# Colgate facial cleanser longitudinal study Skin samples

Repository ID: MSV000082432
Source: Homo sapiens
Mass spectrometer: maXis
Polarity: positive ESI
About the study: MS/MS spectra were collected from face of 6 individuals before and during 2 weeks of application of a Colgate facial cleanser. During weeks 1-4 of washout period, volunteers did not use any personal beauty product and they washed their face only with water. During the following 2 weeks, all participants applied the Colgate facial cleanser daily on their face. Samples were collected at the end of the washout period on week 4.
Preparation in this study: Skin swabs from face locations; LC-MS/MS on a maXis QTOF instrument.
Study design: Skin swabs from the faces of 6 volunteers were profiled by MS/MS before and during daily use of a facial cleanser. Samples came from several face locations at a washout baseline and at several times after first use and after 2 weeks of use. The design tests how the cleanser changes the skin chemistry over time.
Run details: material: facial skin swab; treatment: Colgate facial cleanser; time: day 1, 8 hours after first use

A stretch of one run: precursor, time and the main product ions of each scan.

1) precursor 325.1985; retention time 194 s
Peak m/z | 181.048 | 163.075 | 323.184 | 295.127 | 182.056 | 313.056 | 285.065 | 183.075 | 309.205 | 291.115 | 219.022 | 141.092 | 262.075 | 281.162
Relative | 100 | 77 | 59 | 40 | 39 | 38 | 34 | 33 | 28 | 26 | 25 | 24 | 24 | 24

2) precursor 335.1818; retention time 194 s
Peak m/z | 335.182 | 145.086 | 114.063 | 173.081 | 293.149 | 275.157 | 317.195 | 171.116 | 137.056 | 168.104 | 124.047 | 181.048 | 333.218 | 135.089
Relative | 100 | 33 | 26 | 26 | 22 | 22 | 21 | 20 | 19 | 19 | 18 | 17 | 17 | 17

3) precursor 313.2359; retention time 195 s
Peak m/z | 149.061 | 295.223 | 277.217 | 237.091 | 260.210 | 173.133 | 201.161 | 143.105 | 181.053 | 179.141 | 133.101 | 251.102 | 259.215 | 191.142
Relative | 100 | 79 | 74 | 56 | 56 | 53 | 50 | 50 | 46 | 43 | 40 | 40 | 39 | 38

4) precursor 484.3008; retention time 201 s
Peak m/z | 484.301 | 481.231 | 482.263 | 329.105 | 267.124 | 468.309 | 109.100 | 309.121 | 420.270 | 137.057 | 439.287 | 177.052 | 261.187 | 313.112
Relative | 100 | 14 | 11 | 11 | 10 | 9 | 8 | 7 | 7 | 6 | 5 | 5 | 5 | 5

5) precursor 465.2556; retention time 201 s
Peak m/z | 463.229 | 151.115 | 267.131 | 449.256 | 169.118 | 184.067 | 225.153 | 301.073 | 448.261 | 156.077 | 403.161 | 88.043 | 121.042 | 127.104
Relative | 100 | 79 | 64 | 60 | 56 | 55 | 47 | 46 | 45 | 44 | 42 | 41 | 41 | 40

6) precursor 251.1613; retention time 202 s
Peak m/z | 251.161 | 202.168 | 196.094 | 231.120 | 105.070 | 177.057 | 192.086 | 185.147 | 207.137 | 173.097 | 232.128 | 178.088 | 249.188 | 173.055
Relative | 100 | 6 | 5 | 5 | 4 | 4 | 4 | 4 | 4 | 4 | 3 | 3 | 3 | 3

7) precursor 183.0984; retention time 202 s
Peak m/z | 183.099 | 165.094 | 141.095 | 132.972 | 141.959 | 159.959 | 123.119 | 87.044 | 155.069 | 137.126
Relative | 100 | 15 | 13 | 13 | 11 | 11 | 11 | 11 | 10 | 3

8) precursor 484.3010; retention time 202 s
Peak m/z | 484.302 | 110.071 | 482.254 | 156.069 | 123.045 | 139.050 | 421.279 | 482.289 | 438.299 | 217.069 | 341.168 | 253.143 | 437.136 | 268.181
Relative | 100 | 13 | 12 | 11 | 9 | 9 | 8 | 8 | 7 | 7 | 7 | 7 | 6 | 6

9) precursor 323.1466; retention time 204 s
Peak m/z | 323.150 | 307.196 | 155.071 | 243.154 | 321.091 | 306.183 | 189.089 | 191.154 | 262.095 | 321.163 | 231.070 | 153.093 | 156.077 | 164.148
Relative | 100 | 16 | 13 | 11 | 11 | 10 | 10 | 10 | 10 | 10 | 10 | 9 | 9 | 9

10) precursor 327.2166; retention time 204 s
Peak m/z | 327.221 | 291.194 | 163.116 | 133.099 | 101.062 | 95.048 | 145.100 | 325.198 | 127.075 | 107.088 | 177.052 | 207.080 | 199.071 | 125.099
Relative | 100 | 67 | 66 | 46 | 45 | 45 | 44 | 43 | 40 | 40 | 39 | 39 | 38 | 36

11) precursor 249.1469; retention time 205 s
Peak m/z | 249.145 | 124.081 | 232.198 | 189.128 | 231.101 | 231.137 | 203.108 | 159.078 | 204.076 | 165.130
Relative | 100 | 7 | 6 | 6 | 5 | 5 | 5 | 4 | 4 | 3

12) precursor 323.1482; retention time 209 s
Peak m/z | 323.144 | 321.169 | 127.070 | 218.085 | 123.036 | 212.087 | 197.152 | 303.171 | 178.134 | 279.117 | 247.118 | 163.069 | 125.092 | 219.128
Relative | 100 | 13 | 11 | 10 | 9 | 9 | 9 | 9 | 9 | 8 | 8 | 8 | 7 | 7
